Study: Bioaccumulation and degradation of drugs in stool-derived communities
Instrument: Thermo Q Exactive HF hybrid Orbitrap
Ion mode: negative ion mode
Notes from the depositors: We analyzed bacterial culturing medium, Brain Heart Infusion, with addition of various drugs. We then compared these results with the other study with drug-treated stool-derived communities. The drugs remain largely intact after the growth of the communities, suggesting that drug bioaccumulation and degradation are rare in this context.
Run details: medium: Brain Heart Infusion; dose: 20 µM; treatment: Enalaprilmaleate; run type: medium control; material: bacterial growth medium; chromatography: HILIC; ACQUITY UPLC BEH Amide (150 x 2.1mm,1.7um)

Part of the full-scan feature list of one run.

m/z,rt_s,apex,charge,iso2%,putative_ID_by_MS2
253.062,28,1.8e6,1,-,
214.108,29,1.6e6,1,-,C10H16NO4-
101.024,29,2.0e6,-,-,
200.093,30,3.5e7,1,1,C9H14NO4-
156.102,30,9.4e6,1,-,C8H14NO2-
234.077,30,3.5e6,1,-,C12H12NO4-
200.129,31,1.1e7,1,-,
126.952,31,4.7e6,-,-,CH3O3S2-
142.087,31,3.1e6,1,-,
131.071,31,3.0e7,1,1,C6H11O3-
186.077,31,8.9e6,1,-,C8H12NO4-
140.035,31,8.3e6,1,-,
307.073,31,3.4e6,1,-,
107.049,31,2.7e6,1,-,
151.039,32,4.8e6,1,-,C8H7O3-
175.061,32,4.6e6,1,-,C7H11O5-
137.024,32,3.9e6,1,-,C7H5O3-
186.113,32,3.7e6,1,-,C9H16NO3-
234.113,32,2.5e6,1,-,
428.186,32,2.6e6,1,-,
115.003,33,1.5e8,1,-,
115.003,34,1.8e8,1,1,
71.013,34,1.9e7,1,1,
145.050,34,3.7e6,1,-,C6H9O4-
231.015,34,2.3e6,1,-,
252.997,34,2.2e6,1,-,
89.023,35,1.6e6,-,-,
114.980,35,3.4e6,-,-,
115.027,35,2.5e6,-,-,
117.055,36,3.0e7,1,1,C5H9O3-
165.055,36,3.0e6,1,-,C9H9O3-
89.024,36,1.5e7,1,1,
129.055,36,3.6e6,-,-,
259.109,37,3.3e6,1,-,cyclo(tyrosyl-prolyl); C14H16N2O3 [M-H]-
103.039,37,1.2e7,1,-,C4H7O3-
112.985,37,7.9e6,-,-,
61.987,38,5.0e6,-,-,
110.975,38,2.5e6,-,-,
172.097,38,1.3e7,1,-,C8H14NO3-
61.987,38,8.4e6,-,-,
158.082,38,3.4e6,-,-,
161.045,39,2.4e6,1,-,C6H9O5-
375.193,40,1.9e7,1,3,Enalapril; C20H28N2O5 [M-H]-
438.188,40,4.0e6,1,5,
61.987,41,1.7e7,-,-,
158.082,41,9.2e6,-,-,
110.975,41,3.2e6,-,-,
110.957,41,8.4e6,-,-,
158.045,41,2.2e6,1,-,C6H8NO4-
241.899,42,1.1e7,1,-,
214.880,42,5.9e6,1,32,
230.103,42,1.5e6,1,-,
112.985,42,1.1e7,-,-,
129.055,42,4.9e6,-,-,
146.965,42,2.6e6,-,-,
89.024,43,6.9e6,-,-,
144.066,43,5.0e6,1,-,
61.987,43,2.2e7,-,-,
103.039,43,6.5e6,-,-,C4H7O3-
89.024,44,3.0e7,1,1,
158.082,44,1.6e7,1,-,
130.050,44,4.9e6,1,-,
206.082,44,4.7e6,1,-,N-acetylphenylalanine; C11H13NO3 [M-H]-
193.090,44,2.9e6,1,5,
217.052,44,1.9e6,1,-,
184.061,45,1.7e6,1,-,C8H10NO4-
172.061,45,1.7e6,1,-,C7H10NO4-
112.985,45,1.5e7,-,-,
129.055,45,1.1e7,1,-,
161.081,45,3.3e6,1,-,C7H13O4-
163.039,45,1.7e6,1,-,
165.040,46,5.5e6,1,-,
61.987,46,4.8e6,-,-,
91.003,46,3.6e6,1,-,
101.024,46,2.9e6,1,-,
131.034,46,9.4e6,1,1,
202.108,46,2.9e6,1,-,C9H16NO4-
247.063,46,2.4e6,1,-,
227.013,46,3.2e6,1,6,C8H7N2O4S-
131.034,47,1.7e7,1,1,
312.193,47,2.4e6,1,-,
174.077,47,1.7e6,1,-,C7H12NO4-
267.099,47,1.6e6,1,-,C12H15N2O5-
111.019,48,5.7e7,1,1,
230.013,48,6.2e6,1,4,
192.066,48,1.1e7,1,-,
82.953,48,2.4e6,-,-,
183.082,48,1.2e8,1,-,
367.172,48,7.2e6,1,2,
178.050,48,3.7e6,1,-,C9H8NO3-
182.076,48,2.7e6,-,-,
139.092,48,2.7e6,1,-,
236.093,48,2.0e6,1,-,
196.061,48,1.7e6,1,-,C9H10NO4-
111.019,50,7.5e7,1,-,
147.066,50,2.6e7,1,-,C6H11O4-
144.066,50,1.0e7,1,-,C6H10NO3-
61.987,50,2.3e6,-,-,
82.953,50,2.1e6,-,-,
188.092,50,2.1e6,-,-,
